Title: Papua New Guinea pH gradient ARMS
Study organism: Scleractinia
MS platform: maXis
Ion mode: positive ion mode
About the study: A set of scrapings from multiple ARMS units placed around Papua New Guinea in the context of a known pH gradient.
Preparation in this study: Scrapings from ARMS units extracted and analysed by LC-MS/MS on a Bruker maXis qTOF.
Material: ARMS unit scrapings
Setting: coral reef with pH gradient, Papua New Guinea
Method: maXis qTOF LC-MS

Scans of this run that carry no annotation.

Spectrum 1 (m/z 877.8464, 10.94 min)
mass = [226.9530,469.9277,472.9062,537.9127,362.9288,200.9561,608.8608,432.9192,404.9125,265.9637,217.1032,401.9421,364.9336,158.9673,430.9213,486.9207,634.8596,538.9315,474.9449,567.8952,711.8309,198.9580,605.8896,873.7242,566.8962,599.4965,283.0171,636.3185,227.9538,497.2999,583.8895,498.9833,551.2490,228.9550,359.1814,502.8630];
rel_int = [100,56,40,33,30,28,28,25,24,23,20,19,19,18,18,18,18,18,17,17,17,17,17,17,16,16,16,16,15,15,15,15,15,15,15,15];

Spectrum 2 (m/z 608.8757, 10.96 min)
mass = [336.9296,270.9807,200.9536,226.9528,404.9142,431.9139,430.9132,362.9284,474.9627,265.9673,447.9255,405.3398,242.9274,271.9814,158.9742,240.9619,333.9444,352.9106,497.3980,267.9659,227.9601,294.9355,268.7809,401.9423,410.1783,443.9456,268.9474,406.9541,582.8710,291.9491,337.9423,404.4788,447.8961,363.9196,355.9041,403.2829];
rel_int = [100,45,43,29,29,24,22,21,21,21,20,20,19,18,17,17,16,16,16,15,14,14,14,14,14,14,13,13,13,12,12,12,12,11,11,11];

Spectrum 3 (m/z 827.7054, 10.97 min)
mass = [226.9523,352.9077,420.8875,472.9086,430.9143,242.9307,498.8942,200.9552,447.9087,571.4965,158.9653,404.9072,557.8791,270.9821,488.8730,349.9111,816.8096,353.8983,797.7877,360.9643,639.8734,184.0747,566.8956,823.6436,362.9291,489.9120,685.8326,363.9272,422.8748,200.9930,150.1239,437.2023,663.8710,265.9626,490.9345,621.0549];
rel_int = [100,41,30,25,25,22,21,20,18,17,17,17,17,16,16,15,15,15,15,14,14,14,14,14,14,14,14,14,13,13,12,12,12,12,12,12];

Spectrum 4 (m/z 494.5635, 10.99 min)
mass = [494.5652,226.9523,397.7937,242.2838,230.2491,158.9677,216.9130,387.1879,242.9427,165.0546,444.1169,354.0737,439.2401,277.1914,492.2864,387.3015,270.3096,480.8833,203.8923,488.1068,492.5224,484.9286];
rel_int = [100,11,6,5,5,5,5,4,4,4,4,4,4,4,4,3,3,3,3,3,3,2];

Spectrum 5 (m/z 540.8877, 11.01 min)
mass = [200.9526,226.9520,129.9878,158.9657,363.1901,160.9662,406.9150,201.9586,132.9858,135.0048,265.9577,379.9147,180.9848,271.9807,173.0811,282.3242,230.9803,244.9817,135.1057,270.9675,303.1565,309.2053,247.9342,362.9285,391.1844,398.2301,175.9626,254.2888,453.8534,303.0595,366.8936,353.2612,321.7820,535.3192,318.9893];
rel_int = [100,24,23,22,15,15,14,14,13,12,12,11,11,11,11,11,10,10,10,10,10,9,9,9,9,9,9,9,8,8,7,7,6,5,4];

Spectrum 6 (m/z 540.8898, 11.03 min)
mass = [200.9530,336.9276,226.9531,265.9685,129.9873,270.9843,332.2548,475.3956,268.9697,500.8919,135.0040,226.8642,447.8969,467.2513,311.2421,406.8470,202.9838,392.2205,475.9121,330.8415,338.1648,477.2590,446.8976,242.9179,294.9452,402.9465,458.9514,539.3316,265.9980,266.9921,301.2055,380.9591,238.1185,403.9539,492.5356,537.6243];
rel_int = [100,77,44,29,21,18,17,16,16,15,15,14,14,14,14,14,13,13,13,13,12,12,12,12,12,12,12,12,11,11,11,11,11,11,11,11];

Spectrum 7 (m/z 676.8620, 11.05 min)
mass = [226.9512,336.9290,404.9098,158.9639,430.9159,540.8860,265.9647,401.9531,447.9071,200.9564,469.9178,472.9077,636.1777,362.9239,474.9362,344.0201,566.8711,583.8748,197.9767,510.8920,608.8837,402.9387,566.9012,333.2969,363.9229,407.9558,492.8406,473.9043,266.3066,294.9351,216.9127,515.9064,406.9406,563.5024,378.8878,498.9258];
rel_int = [100,74,65,46,45,42,34,32,18,18,18,18,16,16,15,14,14,14,13,13,13,13,13,13,13,13,13,12,12,12,12,12,11,11,11,11];

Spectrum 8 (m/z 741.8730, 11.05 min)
mass = [336.9287,226.9524,200.9523,265.9658,404.9145,294.9385,333.9514,667.8450,331.8814,308.9503,310.9228,685.5658,397.2343,401.9230,158.9684,402.9467,382.3045,702.8591,362.9234,381.2857,494.5917,707.8857,130.9854,334.9485,440.1332,507.8557,721.4791,242.9180,511.8956,184.0798,447.9036,556.8608,227.9538,572.8428,301.2056,638.8560];
rel_int = [100,66,55,40,34,25,24,19,18,17,16,16,16,16,16,15,15,15,14,14,14,14,14,14,14,14,14,14,14,13,13,13,13,12,12,12];

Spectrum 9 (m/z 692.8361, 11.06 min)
mass = [226.9526,200.9516,420.8913,216.9221,352.9014,158.9651,294.9420,363.9327,437.1904,441.1567,227.9592,690.4885,432.9206,638.8459,281.9399,558.8680,218.9233,287.1568,498.8878,473.9173,418.9342,201.0012,298.9338,543.8908,362.9402,472.9125,284.9118,689.5214,265.9713,549.4560,354.9881,434.8964,285.1806,336.9241,427.9066,307.9576];
rel_int = [100,38,31,28,27,26,25,22,18,18,18,18,16,16,16,16,16,16,16,15,15,15,14,14,14,14,13,13,13,13,12,12,11,11,11,11];

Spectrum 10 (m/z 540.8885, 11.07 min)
mass = [200.9505,226.9527,129.9874,158.9667,228.9582,336.9181,175.0347,261.1483,466.8815,269.9531,135.0074,201.9531,227.9537,269.0154,270.9781,173.0210,253.1035,379.9111,492.5489,271.9875,537.6013,493.5476,538.2798,239.0869,460.3211,351.1736,243.9457,447.2890,485.0382,207.9734,301.1986,288.1896,283.1040,498.3031,408.9049,539.2869];
rel_int = [100,56,47,42,21,17,16,16,16,16,16,15,15,14,14,13,13,13,13,13,12,12,12,12,12,11,11,11,10,10,10,9,8,8,7,7];

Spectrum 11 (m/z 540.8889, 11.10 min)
mass = [200.9513,158.9626,197.9790,135.0032,243.9421,226.9490,136.0045,254.2694,270.9768,106.9490,407.2718,255.2859,388.0373,129.9852,267.0664,384.0177,265.9625,481.2882,339.1640,130.9896,515.1415,516.4930,539.2630,538.2649,130.0029,276.0985,517.2169,516.3302];
rel_int = [100,40,28,25,23,19,13,12,12,11,10,10,9,9,9,9,9,9,8,8,8,7,6,6,5,4,4,3];

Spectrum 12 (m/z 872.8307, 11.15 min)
mass = [226.9541,362.9292,498.9011,430.9148,605.8982,838.8154,446.8892,158.9668,702.8791,869.6671,634.8852,636.8804,704.8546,404.9305,668.8376,734.6404,870.6768,242.9179,566.8950,770.8502,598.9699,641.1718,771.8574,597.8550,702.8481,801.6978,469.9353,499.8992,510.9683,537.9151,462.8737,500.2997,807.5632,666.8252,431.9173,567.8995];
rel_int = [100,31,30,24,24,20,18,17,17,17,16,16,16,14,14,14,14,13,13,13,13,13,13,12,12,12,12,12,12,12,11,11,11,11,11,11];

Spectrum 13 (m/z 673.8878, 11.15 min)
mass = [226.9550,200.9511,265.9624,430.9112,336.9276,404.9135,362.9271,158.9659,266.9704,294.9459,174.9399,431.9314,310.9192,399.0807,545.0190,311.9342,373.9492,539.4856,671.5889,242.9303,352.9099,197.9736,298.9199,434.9004,258.8987,264.9279,268.9697,281.0850,498.8985,614.7907,200.9136,502.8670,496.6651,227.9567,311.1263,570.8486];
rel_int = [100,74,34,29,27,25,23,19,18,18,18,14,14,14,13,13,13,13,13,12,12,12,12,12,11,11,11,11,11,11,10,10,10,10,10,10];

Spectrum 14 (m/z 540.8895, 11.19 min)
mass = [200.9521,129.9865,158.9627,336.9334,172.9581,226.9525,298.9232,301.1535,444.9557,132.9833,163.0306,135.0038,161.1026,107.9683,175.0293,242.9240,130.9923,252.8849,270.9217,228.9974,201.9530,283.2679,264.2642,314.2088,492.8622,265.9644,227.9565,493.5517,197.9792,537.5779,243.9331,261.1385,271.3247,107.9827,201.1082,201.1618];
rel_int = [100,25,21,16,15,14,13,13,13,13,12,12,12,11,11,11,11,11,11,10,10,10,9,9,9,8,8,8,7,7,6,6,5,5,5,5];

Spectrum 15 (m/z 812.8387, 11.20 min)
mass = [226.9531,498.8941,608.8713,676.8755,566.8779,430.9145,673.8959,540.8846,566.9558,537.8981,362.9273,542.9299,745.2561,401.9239,242.9209,405.9120,406.9672,746.4247,598.8478,266.9627,402.9303,294.9465,413.2747,471.9130,582.8552,557.0905,158.9676,432.9351,447.3266,270.9773,809.5718,393.2813,403.9377,605.8936,783.9061,469.9782];
rel_int = [100,40,28,26,25,23,22,20,19,19,18,17,17,17,16,16,15,15,15,15,14,14,14,14,14,14,13,13,13,13,13,12,12,12,12,12];

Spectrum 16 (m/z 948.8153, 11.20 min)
mass = [226.9519,676.8571,430.9117,812.8481,498.9074,537.9265,674.8937,878.7386,879.7451,744.8424,877.7131,217.0858,265.9629,608.8894,158.9654,605.8863,271.9906,809.8859,301.1604,609.8779,651.8790,943.9731,702.8320,718.8401,336.9361,673.8908,737.8747,378.9069,567.8992,880.8411,294.9348,741.8646,813.8221,838.8296,787.8449,809.8379];
rel_int = [100,35,25,23,21,21,20,20,18,17,17,17,16,16,15,15,14,14,14,12,12,12,12,12,11,11,11,11,11,11,10,10,10,10,10,10];

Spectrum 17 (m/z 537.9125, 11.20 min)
mass = [200.9524,226.9526,129.9886,299.9149,158.9656,502.3135,475.4137,265.9640,264.2674,239.9553,197.9791,473.2888,121.0673,154.1715,379.9186,330.8848,197.1177,128.9501,282.3174,336.9398,409.3354,536.4065,454.7909,228.9676,535.3328,501.1099,183.0550,227.9565,477.2414,517.3217,536.1484,381.7984,264.9602,478.3289,535.3699,407.2041];
rel_int = [100,66,56,31,26,24,23,19,18,17,15,15,14,14,14,14,14,13,13,12,12,12,12,12,12,11,11,11,11,10,10,10,9,9,9,8];

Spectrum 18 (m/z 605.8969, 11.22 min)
mass = [226.9518,200.9528,265.9636,129.9875,158.9618,603.3787,199.9833,336.9208,298.9088,243.9408,230.9254,490.8663,197.9814,244.9346,401.9597,266.9658,332.2504,430.8829,302.9862,404.9255,377.2383,297.2458,216.9281,244.9751,603.4160,586.4873,378.9062,371.0522,588.4698,242.9204,267.9680,362.9544,514.8884,587.9968,430.9118,451.8578];
rel_int = [100,67,48,44,34,21,18,18,16,15,15,15,14,13,13,12,11,11,11,11,10,10,9,9,9,9,9,8,8,8,8,7,7,7,7,7];

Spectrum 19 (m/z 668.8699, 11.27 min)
mass = [226.9522,362.9303,158.9651,430.9125,566.8940,634.8758,498.9002,394.8976,626.9476,462.8783,567.8820,466.9635,406.1491,365.9798,159.9605,327.8981,438.9525,431.9185,499.9084,174.9400,661.0991,430.8636,601.3642,365.1313,191.9027,281.0051,363.9200,265.9600,381.1770,422.8785,463.1971,495.1852,228.2063,283.2548,573.3147,652.8660];
rel_int = [100,59,56,52,36,34,26,20,19,19,17,16,16,14,14,14,14,13,13,13,13,13,13,13,12,12,12,11,11,11,11,11,11,11,11,11];

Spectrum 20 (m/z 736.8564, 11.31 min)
mass = [226.9513,430.9125,362.9247,702.8550,498.9052,265.9613,447.9062,294.9385,566.8943,634.8654,364.9452,202.9916,365.1334,534.9216,379.9174,490.8876,431.9025,604.8903,392.9091,366.8963,603.0268,566.9492,670.9470,244.9311,401.7593,431.9171,491.9508,276.1575,600.9125,158.9633,567.3900,334.7321,378.9155,301.1422,396.9114,666.8293];
rel_int = [100,61,59,45,36,32,29,26,26,25,23,20,19,18,18,18,17,17,17,16,16,15,15,14,14,14,14,14,14,13,13,13,13,12,12,12];

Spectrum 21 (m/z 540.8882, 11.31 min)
mass = [200.9548,226.9514,134.9988,129.9868,158.9655,174.9445,176.9613,538.2546,270.9735,538.5179,500.3022,339.1927,132.9900,242.9294,282.3298,55.9739,176.9349,243.9447,538.5779,539.2617,252.8872,136.0043,265.9515,538.3655,197.9786,332.2608,130.9803,227.9528,335.0526,294.9475,202.9888,283.2636,371.9301,362.9387,277.1009,336.9260];
rel_int = [100,39,33,32,22,19,19,19,18,18,17,16,16,15,15,15,15,15,15,15,15,14,14,14,13,13,13,13,12,12,12,11,11,11,10,10];

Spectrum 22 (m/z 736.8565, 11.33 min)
mass = [226.9522,498.8972,566.8958,362.9291,634.8991,634.8571,702.8489,430.9133,265.9594,734.5425,431.9047,635.8840,158.9630,363.9214,567.8929,669.8444,498.9384,558.8375,420.8981,422.9012,393.2998,448.9177,734.9669,226.9954,227.9648,336.9168,430.9980,303.1036,463.9773,465.2042,473.1835,368.8660,228.9515,243.1404,364.9319,183.9711];
rel_int = [100,33,32,31,19,16,15,15,14,13,12,11,11,11,11,10,10,10,10,10,9,9,9,9,9,9,9,9,9,9,8,8,8,8,8,8];

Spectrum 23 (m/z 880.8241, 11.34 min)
mass = [226.9525,472.8987,608.8740,877.7374,566.8849,812.8795,362.9283,605.9257,612.9098,552.9627,878.6038,500.8901,106.9529,878.7419,215.1279,403.9484,453.1400,270.9765,523.8817,606.8911,227.9558,609.8871,743.8473,430.9199,474.9471,746.8797,545.1517,541.8992,676.8749,741.8458,226.9833,437.8797,498.9367,573.0692,605.9118,813.6968];
rel_int = [100,53,52,48,35,30,29,26,24,23,23,23,22,22,21,20,20,19,19,19,19,19,19,18,18,17,17,16,16,16,15,15,15,15,15,15];

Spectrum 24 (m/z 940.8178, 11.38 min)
mass = [226.9495,430.9118,362.9256,172.1005,665.8599,158.9825,838.8325,906.8096,294.9322,838.8776,566.8900,702.8365,227.9581,877.7151,410.8987,427.0211,634.8642,401.9318,295.9436,432.9057,265.9586,722.4509,778.6263,703.8869,938.8917,242.9237,241.8981,464.2141,498.9011,899.8931,605.9053,669.1866,635.8903,637.8742,802.8014,940.8196];
rel_int = [100,24,22,20,18,18,17,16,16,16,15,15,14,14,13,13,13,13,12,12,12,12,12,11,11,11,11,11,11,11,10,10,10,10,10,9];

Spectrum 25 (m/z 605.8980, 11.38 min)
mass = [226.9519,404.9118,265.9630,336.9261,333.9462,401.9337,200.9547,242.9299,294.9341,535.4200,268.9432,158.9699,337.9271,372.0345,498.9050,529.9769,570.8714,397.8764,249.0728,603.4485,362.9257,409.2061,135.0084,488.8708,129.9848,391.3218,430.9128,472.9031,515.8692,530.8478,603.3117,251.1249,230.0658,446.8885,330.2512,514.8798];
rel_int = [100,63,57,32,29,26,26,23,23,23,21,20,20,18,18,18,17,17,16,16,16,16,15,15,15,15,15,15,15,15,14,14,13,13,13,13];

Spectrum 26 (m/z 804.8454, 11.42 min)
mass = [226.9526,430.9110,566.8874,362.9238,158.9596,431.9257,159.9705,294.9426,402.2039,227.9537,472.8954,537.9476,734.8295,702.8669,537.9122,283.2581,634.8927,600.9150,337.9271,397.0598,489.9068,447.9011,270.9743,534.2934,669.1827,802.1263,393.9054,536.2549,462.1847,474.9533,499.8860,256.9619,670.5426,598.8555,598.9603,743.4649];
rel_int = [100,60,53,52,39,29,23,20,20,18,17,16,15,15,15,14,14,13,12,12,12,12,11,10,10,10,10,10,10,10,10,9,9,9,9,9];

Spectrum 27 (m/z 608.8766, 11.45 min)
mass = [336.9285,200.9550,265.9594,362.9366,226.9554,294.9377,401.9430,268.9418,240.9648,189.0872,421.1492,498.9013,327.2030,515.8885,404.9113,135.0018,270.9738,430.9280,576.8656,158.9703,471.0624,472.9118,129.9857,243.9335,287.2244,338.9628,431.9342,201.9504,242.9279,267.9623,408.2294,470.3586,607.3430,447.9119,475.0707,514.9714];
rel_int = [100,95,41,30,28,21,21,19,17,17,17,17,16,16,16,15,15,15,15,14,14,14,13,13,13,13,12,12,12,12,12,12,12,12,12,12];

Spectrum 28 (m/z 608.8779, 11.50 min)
mass = [200.9509,226.9522,336.9216,158.9623,494.5938,265.9716,270.9786,202.9518,442.2714,404.9006,135.0011,447.9017,310.9002,430.9044,271.9731,524.2867,242.9199,327.1257,478.2182,266.9585,362.9271,415.9354,267.1634,271.1598,367.8993,228.9543,253.9769,129.9845,175.9461,276.9252,310.9880,418.9362,446.8968,453.3091,201.9584,333.9496];
rel_int = [100,56,38,14,14,13,12,12,12,12,12,11,10,10,10,10,10,10,10,9,9,9,9,9,9,9,8,8,8,8,8,8,8,8,8,8];

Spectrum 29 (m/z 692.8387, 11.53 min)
mass = [226.9522,638.8405,158.9669,362.9271,298.9152,270.9799,284.9150,267.9816,218.9401,253.0021,546.8184,216.9272,502.8825,135.0086,430.9159,200.9497,621.4405,404.9229,434.9027,198.0465,516.8694,393.0604,480.8482,554.9085,469.9395,473.9170,547.0558,336.9326,489.2593,284.0053,420.8754,227.9626,354.8939,366.9624,372.2309,409.1543];
rel_int = [100,31,29,28,25,21,21,19,18,17,17,17,17,16,16,16,15,15,15,14,14,14,14,14,14,14,13,13,13,13,13,12,12,12,12,12];

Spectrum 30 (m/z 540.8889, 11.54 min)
mass = [200.9533,270.9758,336.9309,226.9515,244.9321,268.9421,539.2870,174.9358,403.1584,253.8734,132.9905,135.0054,255.2897,498.8942,453.2477,265.9635,308.0029,505.2666,243.9457,254.2858,362.9363,414.2627,450.1431,310.9754,404.9244,441.2737,130.9876,379.9112,159.9680,405.9644,294.9453,282.3276,339.1538,158.9627,380.9320,446.8893];
rel_int = [100,67,64,42,23,22,22,20,18,18,17,16,16,16,16,15,15,15,15,15,15,15,15,15,15,15,14,13,12,12,12,11,11,11,11,11];

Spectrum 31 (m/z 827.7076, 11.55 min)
mass = [226.9522,827.7155,420.8850,362.9229,200.9512,472.8984,540.8919,430.9254,484.9836,216.9247,352.8972,639.9379,265.9629,294.9382,333.9548,432.3435,557.0392,252.9072,284.9823,350.2680,379.0079,547.2143,728.7996,770.8744,558.9620,571.4717,556.8701,545.4606,483.9431,227.9554,446.9061,673.8810,158.9672,401.9604,676.8704,404.9196];
rel_int = [100,86,63,47,43,31,29,29,27,24,23,22,21,19,19,19,18,18,18,18,18,18,18,18,18,18,17,17,17,16,16,16,16,16,16,16];

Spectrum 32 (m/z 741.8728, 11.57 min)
mass = [226.9525,362.9277,336.9230,265.9600,200.9545,294.9411,404.9077,514.9029,266.9687,242.9243,472.8987,311.9298,447.9025,374.2986,561.9144,378.8944,438.1905,207.1356,362.9808,446.8796,739.4796,433.2225,634.8645,434.8910,484.9667,285.2100,573.8609,583.8682,268.9393,430.9127,507.7823,425.1515,446.5431,738.5220,319.1486,382.3033];
rel_int = [100,70,68,67,53,48,47,34,32,31,25,20,20,19,18,17,16,16,16,16,16,16,16,15,15,15,15,15,15,14,14,14,14,14,14,13];

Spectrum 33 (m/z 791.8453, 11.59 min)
mass = [226.9503,265.9654,430.9130,362.9147,158.9645,515.9041,676.8762,498.8888,770.8636,776.5544,655.2703,634.8802,270.9764,378.9094,393.3076,519.0369,702.8718,200.9523,728.4742,731.5125,472.8760,521.1065,294.9304,451.8614,746.9170,678.9195,148.8674,336.9261,352.8936,465.2255,261.1312,720.8613,319.0912,514.8740,540.8888,686.1830];
rel_int = [100,23,23,23,22,21,19,19,17,14,14,14,13,13,12,12,12,12,12,11,11,11,11,11,11,11,11,11,11,11,10,10,10,10,10,10];

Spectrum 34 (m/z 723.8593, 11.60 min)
mass = [226.9492,294.9391,362.9186,566.8828,430.9139,472.8847,352.8973,158.9595,243.9509,540.9139,200.9467,270.9788,431.9114,420.8858,588.5558,498.8961,404.9116,685.4116,337.0920,678.9247,436.9680,499.9016,381.9255,197.9814,313.2771,228.9544,433.9239,541.9084,721.5797,590.1115,618.0593,265.9622,537.9176,567.8688,520.3618,679.8636];
rel_int = [100,27,26,25,20,18,17,16,16,15,14,14,14,14,14,13,13,13,13,13,12,12,12,11,11,11,11,11,11,11,11,10,10,10,10,10];

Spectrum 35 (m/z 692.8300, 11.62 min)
mass = [226.9536,216.9227,158.9604,362.9229,420.8843,200.9529,270.9731,265.9620,336.9265,352.8937,472.9077,399.1359,540.8772,338.9407,435.9131,615.8513,350.9680,135.0061,472.8791,475.3039,201.1419,641.1508,406.9428,366.9010,400.2061,540.9106,473.9035,502.8753,544.8696,570.8906,404.9420,475.9550,422.8995,570.8573,217.1971,643.4832];
rel_int = [100,27,25,22,22,22,20,20,19,17,17,13,13,12,12,12,12,11,11,11,11,11,11,10,10,10,10,10,10,10,10,10,9,9,9,9];

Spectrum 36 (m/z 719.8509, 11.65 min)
mass = [226.9538,158.9641,242.9253,311.9330,362.9247,265.9659,267.9820,381.0878,380.9907,366.9095,378.9346,311.0066,430.9146,354.2014,294.9393,469.9099,537.8834,446.8981,395.9030,404.9171,447.8995,437.1741,242.0566,243.9395,263.1949,498.9124,270.9745,394.2930,472.9001,473.4326,717.5080,216.9220,310.9195,401.9409,431.9302,379.9247];
rel_int = [100,57,29,28,25,23,18,17,17,16,16,16,16,15,14,14,14,14,13,13,13,12,12,12,12,12,12,12,12,12,11,11,11,11,11,11];

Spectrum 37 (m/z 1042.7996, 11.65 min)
mass = [226.9533,634.8781,430.9178,498.9008,702.8753,566.8925,770.8550,227.9561,497.8337,703.8628,704.8784,304.9726,703.9218,635.8870,265.9664,628.8618,569.9092,595.9071,974.8364,270.9750,294.9425,638.4503,1039.7583,903.7940,775.7670,839.8380,158.9605,568.8745,840.4761,554.9619,1042.8087,363.9276,437.1957,561.4318,771.8634,838.8690];
rel_int = [100,90,64,58,50,34,32,16,16,16,14,14,14,13,12,12,12,12,12,12,12,12,12,11,11,11,11,11,11,11,11,10,10,10,10,10];

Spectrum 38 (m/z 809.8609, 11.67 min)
mass = [226.9523,362.9306,401.9445,404.9175,265.9586,200.9568,336.9337,472.9032,651.8813,406.9727,150.1264,403.9951,135.1039,606.9152,243.9433,465.9158,379.9006,608.8683,787.9148,265.1393,266.9637,310.9166,200.9819,430.9169,706.8183,540.8980,270.9814,191.1760,447.9261,514.7602,808.1200,197.9772,608.9049,337.1894,405.9263,540.9304];
rel_int = [100,55,55,39,35,33,32,32,29,26,25,24,22,22,22,22,21,21,21,21,21,21,20,20,20,19,18,18,18,18,18,16,16,16,16,16];

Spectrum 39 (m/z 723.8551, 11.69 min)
mass = [226.9508,430.9119,158.9663,566.8943,197.9766,363.9330,542.9257,300.1288,537.9001,439.1524,336.9436,431.9546,216.9247,362.9319,472.9128,676.8340,605.9033,410.1534,381.9092,431.9091,333.9438,401.9439,448.9278,685.4370,721.5591,469.9224,521.8630,585.0197,474.9720,295.9407,638.8457,721.6024,608.8933,673.8757,720.5811,500.9067];
rel_int = [100,52,40,35,31,21,18,18,18,18,17,17,15,15,15,15,15,15,14,14,13,13,13,13,13,13,13,13,13,12,11,11,11,11,11,11];

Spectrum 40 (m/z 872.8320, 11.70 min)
mass = [226.9537,430.9133,362.9239,566.8787,498.8939,870.7026,294.9400,158.9672,605.9333,869.7086,228.9583,364.9357,634.9057,869.8713,488.8614,567.9160,646.9220,838.8154,311.2093,469.9292,574.5184,802.7206,240.9760,270.9797,871.2454,870.0768,227.9648,528.9088,608.9450,583.8771,703.8748,226.8484,462.0502,673.9041,702.8533,868.5570];
rel_int = [100,76,43,30,29,23,22,22,19,19,18,17,17,17,17,17,16,15,15,15,15,15,14,14,14,14,14,14,14,13,13,13,13,13,12,12];
